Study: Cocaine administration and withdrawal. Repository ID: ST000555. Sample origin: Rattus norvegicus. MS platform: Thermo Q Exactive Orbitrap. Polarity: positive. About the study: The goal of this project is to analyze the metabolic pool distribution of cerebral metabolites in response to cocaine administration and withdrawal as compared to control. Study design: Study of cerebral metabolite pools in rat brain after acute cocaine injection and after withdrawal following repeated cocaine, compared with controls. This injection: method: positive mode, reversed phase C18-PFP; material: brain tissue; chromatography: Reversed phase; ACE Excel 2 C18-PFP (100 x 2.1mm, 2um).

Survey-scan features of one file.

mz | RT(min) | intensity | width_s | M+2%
146.2 | 0.53 | 8.3e5 | 4 | -
232.8 | 0.55 | 3.9e5 | 4 | -
166.1 | 0.55 | 3.1e5 | 3 | -
246.8 | 0.56 | 1.4e5 | 4 | -
180.9 | 0.56 | 1.3e5 | 4 | -
122.9 | 0.57 | 7.1e6 | 4 | 14
150.9 | 0.57 | 3.4e6 | 4 | 18
136.9 | 0.57 | 1.8e6 | 4 | -
105.0 | 0.57 | 1.5e6 | 4 | -
218.8 | 0.57 | 1.4e6 | 4 | -
164.9 | 0.57 | 9.0e5 | 4 | -
138.9 | 0.57 | 6.2e5 | 4 | -
119.0 | 0.57 | 6.1e5 | 4 | -
166.9 | 0.57 | 5.2e5 | 4 | -
133.0 | 0.57 | 5.1e5 | 4 | 26
220.9 | 0.57 | 4.8e5 | 4 | -
219.9 | 0.57 | 3.9e5 | 4 | -
138.0 | 0.57 | 3.5e5 | 4 | -
178.8 | 0.57 | 2.7e5 | 4 | -
234.8 | 0.57 | 2.3e5 | 4 | 22
121.1 | 0.57 | 2.3e5 | 4 | -
233.9 | 0.57 | 1.8e5 | 4 | -
103.3 | 0.57 | 9.3e5 | 4 | -
89.2 | 0.57 | 4.5e5 | 3 | -
147.1 | 0.59 | 1.9e6 | 2 | -
478.8 | 0.62 | 1.6e5 | 3 | -
107.1 | 0.62 | 5.9e5 | 3 | -
191.0 | 0.62 | 5.3e5 | 3 | -
274.9 | 0.62 | 2.7e5 | 2 | -
207.0 | 0.62 | 2.6e5 | 3 | -
342.8 | 0.62 | 2.2e5 | 3 | -
562.7 | 0.62 | 1.9e5 | 2 | -
326.8 | 0.62 | 1.9e5 | 2 | -
494.7 | 0.62 | 1.7e5 | 2 | -
243.0 | 0.62 | 1.7e5 | 3 | -
410.8 | 0.62 | 1.5e5 | 2 | -
358.9 | 0.62 | 1.4e5 | 3 | -
426.8 | 0.62 | 1.4e5 | 2 | -
630.6 | 0.62 | 1.3e5 | 2 | -
546.6 | 0.62 | 1.3e5 | 3 | -
168.9 | 0.63 | 5.4e5 | 3 | -
194.2 | 0.64 | 2.0e5 | 2 | -
189.3 | 0.64 | 1.9e5 | 3 | -
296.9 | 0.64 | 1.5e5 | 1 | -
164.1 | 0.65 | 2.4e5 | 2 | -
180.1 | 0.65 | 1.4e5 | 2 | -
175.2 | 0.65 | 7.5e6 | 2 | 1
104.2 | 0.65 | 2.3e6 | 1 | 27
156.2 | 0.65 | 1.6e6 | 2 | -
170.2 | 0.65 | 8.5e5 | 1 | -
222.1 | 0.65 | 7.0e5 | 1 | -
206.1 | 0.65 | 5.1e5 | 1 | -
358.1 | 0.65 | 3.2e5 | 2 | -
238.1 | 0.65 | 1.5e5 | 1 | -
90.1 | 0.66 | 7.1e6 | 1 | -
367.1 | 0.66 | 5.4e5 | 1 | -
133.2 | 0.66 | 4.4e5 | 1 | -
142.1 | 0.66 | 4.4e5 | 2 | -
126.1 | 0.66 | 3.0e5 | 1 | -
398.9 | 0.66 | 2.2e5 | 1 | -
324.9 | 0.66 | 1.9e5 | 1 | -
308.8 | 0.66 | 1.9e5 | 1 | -
329.7 | 0.66 | 1.5e5 | 2 | -
134.2 | 0.66 | 1.3e5 | 1 | -
184.1 | 0.66 | 9.6e6 | 2 | -
147.1 | 0.66 | 4.4e6 | 2 | -
215.1 | 0.66 | 1.5e5 | 1 | -
216.1 | 0.67 | 9.1e5 | 3 | -
258.2 | 0.68 | 6.5e6 | 2 | -
162.2 | 0.68 | 4.6e6 | 2 | -
120.2 | 0.68 | 7.1e5 | 2 | -
132.2 | 0.68 | 3.9e5 | 2 | -
277.0 | 0.68 | 2.2e5 | 2 | -
306.9 | 0.68 | 1.3e5 | 2 | -
148.1 | 0.68 | 4.9e6 | 2 | 1
334.8 | 0.68 | 5.8e5 | 2 | -
327.7 | 0.68 | 2.8e5 | 2 | -
198.1 | 0.69 | 9.3e5 | 3 | 4
349.9 | 0.69 | 2.9e5 | 2 | 16
201.9 | 0.69 | 2.4e5 | 3 | -
357.0 | 0.69 | 2.1e5 | 3 | -
332.1 | 0.69 | 1.7e5 | 2 | -
342.9 | 0.69 | 1.4e5 | 3 | -
121.2 | 0.69 | 4.2e5 | 2 | -
169.2 | 0.69 | 4.1e5 | 3 | -
248.1 | 0.69 | 2.8e5 | 2 | -
285.2 | 0.69 | 2.6e5 | 4 | -
241.1 | 0.69 | 2.0e5 | 2 | 8
180.9 | 0.69 | 1.5e5 | 2 | -
194.9 | 0.69 | 1.4e5 | 5 | -
166.1 | 0.70 | 3.6e6 | 2 | 6
286.0 | 0.70 | 8.5e5 | 2 | 6
278.9 | 0.70 | 5.7e5 | 2 | -
205.2 | 0.70 | 4.3e5 | 4 | -
260.1 | 0.70 | 1.6e5 | 4 | -
335.1 | 0.71 | 2.4e5 | 2 | -
214.0 | 0.71 | 1.5e5 | 2 | -
99.1 | 0.72 | 1.7e5 | 3 | 10
146.2 | 0.72 | 8.2e5 | 1 | -
304.2 | 0.72 | 3.3e5 | 1 | -
440.9 | 0.72 | 3.0e5 | 2 | -
302.0 | 0.72 | 1.4e5 | 4 | -
152.9 | 0.73 | 6.9e5 | 2 | -
127.1 | 0.73 | 3.5e5 | 1 | 15
191.1 | 0.73 | 2.8e5 | 2 | -
782.5 | 0.73 | 1.7e5 | 3 | -
310.1 | 0.73 | 1.6e5 | 2 | -
93.1 | 0.73 | 1.8e7 | 5 | 1
111.0 | 0.73 | 1.5e6 | 5 | -
124.9 | 0.73 | 1.1e6 | 5 | -
360.0 | 0.73 | 5.2e5 | 3 | -
684.8 | 0.73 | 3.7e5 | 2 | 12
124.3 | 0.73 | 2.7e5 | 2 | -
175.2 | 0.73 | 1.7e5 | 2 | -
782.8 | 0.73 | 1.6e5 | 2 | -
104.2 | 0.74 | 2.6e6 | 1 | -
185.0 | 0.74 | 2.5e6 | 3 | -
110.2 | 0.74 | 1.6e6 | 6 | -
701.7 | 0.74 | 2.2e5 | 2 | 9
324.9 | 0.74 | 2.0e5 | 2 | -
196.0 | 0.74 | 1.6e5 | 2 | -
328.1 | 0.74 | 1.5e5 | 2 | -
203.2 | 0.75 | 2.1e6 | 2 | -
116.1 | 0.75 | 2.7e7 | 2 | -
230.9 | 0.75 | 1.8e6 | 2 | -
207.7 | 0.75 | 4.0e5 | 2 | -
162.1 | 0.75 | 3.9e5 | 2 | -
457.9 | 0.75 | 1.9e5 | 2 | 17
222.0 | 0.76 | 1.8e6 | 5 | 3
336.9 | 0.76 | 6.5e5 | 2 | -
176.0 | 0.76 | 1.8e5 | 2 | -
239.2 | 0.77 | 2.1e5 | 2 | -
161.1 | 0.78 | 1.8e5 | 2 | -
190.2 | 0.78 | 1.3e5 | 2 | -
198.1 | 0.79 | 3.1e5 | 3 | -
272.0 | 0.81 | 1.4e6 | 2 | 5
508.9 | 0.81 | 4.4e5 | 2 | 5
525.5 | 0.81 | 2.5e5 | 2 | 10
758.8 | 0.82 | 1.9e5 | 2 | 7
175.2 | 0.83 | 1.6e6 | 3 | 3
522.0 | 0.83 | 1.3e6 | 3 | 6
504.8 | 0.83 | 2.8e5 | 3 | 6
486.8 | 0.83 | 2.6e5 | 3 | 8
118.2 | 0.83 | 2.6e5 | 2 | -
679.0 | 0.83 | 1.3e5 | 2 | -
203.1 | 0.83 | 1.3e5 | 3 | -
168.1 | 0.84 | 2.0e5 | 2 | -
306.1 | 0.85 | 1.9e5 | 2 | -
255.1 | 0.87 | 1.9e6 | 2 | 2
295.1 | 0.87 | 3.7e5 | 2 | 10
150.1 | 0.89 | 1.4e6 | 2 | 5
683.2 | 0.90 | 1.4e5 | 4 | -
683.9 | 0.90 | 1.1e6 | 3 | 9
666.9 | 0.90 | 8.9e5 | 2 | 7
666.2 | 0.91 | 1.7e5 | 2 | -
278.1 | 0.92 | 5.4e5 | 3 | 5
160.2 | 0.93 | 3.7e5 | 2 | -
136.2 | 0.95 | 1.6e5 | 2 | -
434.0 | 0.95 | 1.4e5 | 3 | 5
174.2 | 0.95 | 2.2e5 | 2 | -
210.1 | 0.95 | 1.4e5 | 2 | -
683.9 | 0.96 | 7.6e5 | 3 | 9
666.9 | 0.96 | 6.0e5 | 2 | 8
141.1 | 0.96 | 1.6e5 | 2 | -
154.2 | 0.97 | 1.7e5 | 2 | -
666.2 | 0.97 | 1.6e5 | 3 | -
784.0 | 0.97 | 5.7e5 | 2 | 10
118.1 | 0.99 | 1.7e7 | 2 | 1
234.9 | 0.99 | 4.6e5 | 2 | 3
244.0 | 1.00 | 5.5e5 | 2 | -
487.0 | 1.00 | 1.5e5 | 2 | -
146.2 | 1.01 | 1.4e6 | 2 | -
845.4 | 1.03 | 1.7e5 | 5 | -
130.2 | 1.04 | 4.7e5 | 2 | -
113.1 | 1.05 | 2.1e5 | 2 | -
139.1 | 1.05 | 9.0e5 | 2 | -
189.2 | 1.05 | 4.3e5 | 2 | -
828.9 | 1.06 | 1.0e6 | 4 | 9
846.0 | 1.06 | 9.0e5 | 4 | 12
170.1 | 1.10 | 8.0e6 | 2 | 1
204.2 | 1.10 | 2.4e5 | 2 | -
338.9 | 1.10 | 1.7e5 | 2 | -
998.1 | 1.10 | 4.7e5 | 2 | 6
166.9 | 1.10 | 1.4e5 | 2 | -
130.1 | 1.11 | 4.2e5 | 2 | -
169.1 | 1.12 | 1.4e6 | 2 | -
336.8 | 1.12 | 6.7e5 | 2 | -
504.5 | 1.12 | 3.8e5 | 2 | 7
672.4 | 1.12 | 3.1e5 | 2 | -
176.1 | 1.12 | 1.8e5 | 2 | -
124.1 | 1.12 | 1.5e6 | 2 | -
153.1 | 1.14 | 2.3e7 | 1 | 5
107.2 | 1.14 | 1.4e5 | 2 | -
533.6 | 1.14 | 2.1e5 | 2 | -
304.7 | 1.14 | 1.8e5 | 2 | -
349.9 | 1.14 | 1.4e5 | 1 | -
198.1 | 1.15 | 3.4e6 | 2 | 2
150.1 | 1.15 | 2.1e6 | 2 | -
102.2 | 1.15 | 2.9e5 | 11 | -
280.1 | 1.16 | 2.0e6 | 2 | -
123.1 | 1.16 | 2.3e5 | 2 | -
149.1 | 1.16 | 1.7e5 | 1 | -
137.1 | 1.17 | 1.4e6 | 2 | -
230.2 | 1.17 | 1.3e5 | 2 | -
114.2 | 1.18 | 5.6e5 | 2 | -
93.1 | 1.19 | 1.0e6 | 3 | -
990.9 | 1.19 | 2.7e5 | 5 | -
324.0 | 1.22 | 1.8e5 | 2 | -
286.4 | 1.22 | 1.7e5 | 2 | -
282.1 | 1.22 | 2.1e5 | 2 | -
166.1 | 1.23 | 2.6e5 | 2 | -
756.0 | 1.23 | 1.4e5 | 3 | -
675.3 | 1.24 | 2.1e5 | 3 | -
657.8 | 1.24 | 1.7e5 | 3 | 9
738.9 | 1.25 | 2.9e5 | 3 | -
316.2 | 1.25 | 4.7e5 | 2 | 3
828.5 | 1.25 | 3.5e5 | 3 | -
747.5 | 1.25 | 3.1e5 | 3 | -
819.9 | 1.25 | 2.8e5 | 3 | 15
837.9 | 1.25 | 2.0e5 | 3 | -
346.2 | 1.25 | 1.7e5 | 2 | -
837.1 | 1.26 | 2.7e5 | 3 | -
829.1 | 1.27 | 5.3e5 | 2 | 4
901.2 | 1.27 | 3.1e5 | 2 | -
918.2 | 1.27 | 2.9e5 | 2 | 15
837.4 | 1.27 | 2.8e5 | 4 | 13
990.8 | 1.27 | 1.8e5 | 3 | 10
909.5 | 1.28 | 1.9e5 | 3 | -
982.6 | 1.28 | 1.6e5 | 3 | -
991.2 | 1.28 | 1.6e5 | 2 | 11
982.1 | 1.28 | 1.4e5 | 3 | 18
153.1 | 1.28 | 5.2e5 | 2 | -
202.2 | 1.28 | 3.0e5 | 2 | 13
348.1 | 1.29 | 1.1e6 | 2 | 3
259.1 | 1.29 | 4.0e5 | 2 | -
139.0 | 1.29 | 2.0e5 | 4 | -
147.1 | 1.29 | 1.7e5 | 3 | -
312.1 | 1.29 | 1.3e5 | 3 | -
130.1 | 1.29 | 6.5e5 | 3 | 6
124.1 | 1.29 | 4.2e5 | 3 | -
107.2 | 1.29 | 2.8e5 | 2 | 2
391.0 | 1.29 | 2.4e5 | 1 | -
332.0 | 1.29 | 2.3e5 | 3 | -
221.2 | 1.29 | 1.5e5 | 2 | -
353.7 | 1.30 | 4.2e5 | 2 | -
330.8 | 1.30 | 2.4e5 | 2 | -
225.1 | 1.31 | 1.2e7 | 2 | 2
241.1 | 1.31 | 5.2e5 | 4 | -
223.1 | 1.31 | 5.0e5 | 2 | -
448.8 | 1.31 | 4.4e5 | 2 | 4
162.0 | 1.31 | 2.8e5 | 2 | -
387.1 | 1.31 | 2.2e5 | 2 | -
368.9 | 1.31 | 2.0e5 | 2 | -
222.2 | 1.32 | 3.5e5 | 3 | -
268.1 | 1.32 | 2.4e5 | 2 | -
233.2 | 1.33 | 5.8e5 | 1 | 5
374.2 | 1.33 | 3.0e5 | 2 | -
190.2 | 1.33 | 1.4e5 | 2 | -
488.7 | 1.34 | 7.1e5 | 2 | -
487.9 | 1.34 | 1.4e5 | 2 | -
186.1 | 1.34 | 6.2e6 | 2 | 1
429.8 | 1.34 | 9.2e5 | 2 | 4
429.0 | 1.34 | 1.9e5 | 2 | -
330.1 | 1.34 | 1.6e5 | 2 | -
669.5 | 1.34 | 1.4e5 | 2 | -
370.9 | 1.34 | 1.4e5 | 2 | -
425.7 | 1.35 | 5.3e5 | 2 | -
366.9 | 1.35 | 2.1e5 | 1 | -
669.1 | 1.35 | 1.4e5 | 3 | -
182.1 | 1.36 | 5.5e6 | 2 | 2
245.1 | 1.36 | 1.4e6 | 3 | -
118.1 | 1.36 | 9.3e5 | 2 | -
326.1 | 1.36 | 2.3e5 | 1 | 8
206.2 | 1.36 | 1.4e5 | 1 | -
196.1 | 1.38 | 6.7e5 | 2 | 16
386.8 | 1.38 | 3.7e5 | 2 | -
361.2 | 1.38 | 1.6e5 | 2 | -
174.2 | 1.38 | 1.7e5 | 2 | -
119.1 | 1.39 | 6.2e5 | 2 | -
136.1 | 1.39 | 3.5e5 | 2 | -
383.1 | 1.39 | 1.6e5 | 2 | -
238.1 | 1.40 | 1.2e6 | 2 | -
145.1 | 1.40 | 7.3e5 | 7 | -
280.2 | 1.40 | 1.4e5 | 2 | -
386.0 | 1.41 | 1.9e5 | 2 | -
164.2 | 1.42 | 1.8e5 | 2 | -
152.1 | 1.44 | 1.8e5 | 2 | -
135.1 | 1.44 | 1.5e5 | 2 | -
268.1 | 1.45 | 2.4e5 | 2 | -
468.4 | 1.46 | 4.3e5 | 2 | -
312.8 | 1.46 | 3.3e5 | 2 | -
423.9 | 1.46 | 2.4e5 | 2 | -
252.1 | 1.46 | 4.5e5 | 2 | -
538.0 | 1.47 | 3.0e5 | 2 | -
132.1 | 1.48 | 2.5e7 | 2 | 1
262.8 | 1.48 | 1.0e6 | 2 | -
86.2 | 1.48 | 2.0e5 | 2 | -
276.0 | 1.48 | 1.6e5 | 3 | -
284.1 | 1.50 | 1.6e6 | 2 | 2
536.8 | 1.50 | 3.2e6 | 2 | 5
269.0 | 1.50 | 3.1e6 | 2 | 2
551.8 | 1.50 | 1.2e6 | 1 | 5
804.5 | 1.50 | 1.5e5 | 2 | -
402.7 | 1.52 | 1.7e6 | 2 | 2
135.1 | 1.52 | 2.6e7 | 2 | 1
399.8 | 1.52 | 5.4e5 | 2 | -
89.3 | 1.52 | 2.1e5 | 2 | -
402.1 | 1.52 | 2.0e5 | 3 | -
195.0 | 1.52 | 1.4e5 | 2 | -
265.8 | 1.53 | 1.3e6 | 2 | -
132.2 | 1.54 | 2.9e7 | 3 | -
262.8 | 1.54 | 1.2e6 | 2 | -
265.2 | 1.54 | 2.8e5 | 2 | -
86.2 | 1.54 | 2.4e5 | 3 | -
379.9 | 1.54 | 1.6e5 | 2 | -
262.2 | 1.54 | 1.4e5 | 3 | -
159.1 | 1.57 | 6.3e5 | 2 | -
310.2 | 1.58 | 6.1e5 | 5 | 4
126.2 | 1.60 | 3.6e5 | 2 | -
212.1 | 1.60 | 1.5e5 | 2 | -
239.1 | 1.60 | 1.4e5 | 2 | -
294.1 | 1.61 | 3.3e6 | 2 | 3
180.2 | 1.62 | 4.3e5 | 2 | -
371.1 | 1.63 | 2.3e5 | 2 | -
288.1 | 1.63 | 2.7e5 | 2 | -
285.0 | 1.64 | 2.3e5 | 2 | -
210.1 | 1.65 | 1.3e5 | 2 | -
183.1 | 1.67 | 2.9e5 | 2 | -
198.1 | 1.69 | 3.2e5 | 2 | -
285.0 | 1.69 | 1.7e5 | 2 | -
145.2 | 1.70 | 4.2e5 | 19 | -
243.4 | 1.74 | 1.9e5 | 2 | -
209.1 | 1.75 | 4.6e6 | 2 | 1
416.8 | 1.75 | 1.4e5 | 2 | -
249.1 | 1.76 | 1.8e5 | 2 | -
414.0 | 1.85 | 2.5e5 | 2 | 8
239.1 | 1.85 | 2.2e5 | 2 | 13
360.1 | 1.86 | 2.0e5 | 2 | -
174.2 | 1.87 | 2.2e7 | 2 | 1
347.0 | 1.87 | 6.2e5 | 2 | 4
128.2 | 1.87 | 1.3e5 | 2 | -
247.1 | 1.87 | 3.6e5 | 2 | -
346.3 | 1.87 | 2.1e5 | 2 | -
173.4 | 1.88 | 1.1e6 | 2 | -
151.2 | 1.88 | 1.8e5 | 2 | -
339.0 | 1.88 | 1.5e5 | 2 | -
166.1 | 1.89 | 2.1e7 | 2 | 1
330.8 | 1.89 | 8.0e5 | 2 | -
277.0 | 1.89 | 3.2e5 | 2 | -
120.2 | 1.89 | 1.7e5 | 2 | -
198.1 | 1.90 | 4.4e6 | 2 | 1
311.2 | 1.90 | 1.5e5 | 2 | -
225.1 | 1.90 | 1.4e5 | 2 | -
328.1 | 1.94 | 1.3e6 | 2 | -
360.1 | 1.94 | 2.2e5 | 2 | -
428.6 | 1.94 | 1.5e5 | 2 | -
428.7 | 1.95 | 2.1e5 | 4 | -
210.1 | 1.96 | 1.7e5 | 2 | -
520.0 | 1.97 | 8.8e5 | 2 | 7
536.7 | 1.97 | 1.6e5 | 2 | -
196.1 | 1.98 | 5.4e5 | 2 | -
787.8 | 1.98 | 1.4e5 | 1 | 13
382.2 | 1.98 | 1.3e5 | 2 | -
269.1 | 1.98 | 1.3e6 | 2 | 7
150.0 | 2.00 | 1.5e5 | 2 | -
133.2 | 2.00 | 1.3e5 | 2 | -
249.2 | 2.01 | 6.7e5 | 9 | -
220.2 | 2.03 | 4.3e6 | 2 | 2
594.1 | 2.03 | 2.2e5 | 2 | 9
461.0 | 2.03 | 1.9e5 | 2 | 22
384.1 | 2.04 | 2.5e5 | 2 | -
438.7 | 2.04 | 2.3e5 | 2 | -
519.9 | 2.05 | 1.3e5 | 2 | -
358.0 | 2.06 | 1.8e6 | 2 | 4
374.9 | 2.06 | 1.4e6 | 2 | 4
715.0 | 2.06 | 6.6e5 | 2 | 11
714.3 | 2.06 | 1.7e5 | 1 | -
357.3 | 2.06 | 2.3e5 | 3 | -
374.0 | 2.06 | 1.9e5 | 2 | -
316.3 | 2.07 | 1.7e5 | 2 | -
342.0 | 2.07 | 1.6e5 | 2 | -
232.1 | 2.08 | 1.3e5 | 2 | -
189.1 | 2.10 | 2.3e5 | 2 | -
418.1 | 2.10 | 1.5e5 | 3 | -
238.2 | 2.13 | 2.1e5 | 2 | -
358.0 | 2.14 | 2.3e5 | 3 | -
403.1 | 2.14 | 1.6e5 | 2 | -
357.8 | 2.15 | 3.6e5 | 2 | -
162.1 | 2.15 | 3.4e5 | 2 | -
316.1 | 2.17 | 1.4e5 | 2 | -
367.1 | 2.20 | 7.6e5 | 2 | 4
210.2 | 2.22 | 1.4e7 | 2 | 2
209.3 | 2.22 | 1.4e6 | 3 | -
196.1 | 2.22 | 1.2e6 | 2 | -
419.0 | 2.22 | 6.7e5 | 2 | 5
404.9 | 2.22 | 4.8e5 | 2 | 7
418.0 | 2.22 | 1.6e5 | 2 | -
414.0 | 2.23 | 5.3e5 | 1 | -
301.3 | 2.23 | 4.4e5 | 2 | -
399.9 | 2.23 | 2.4e5 | 1 | -
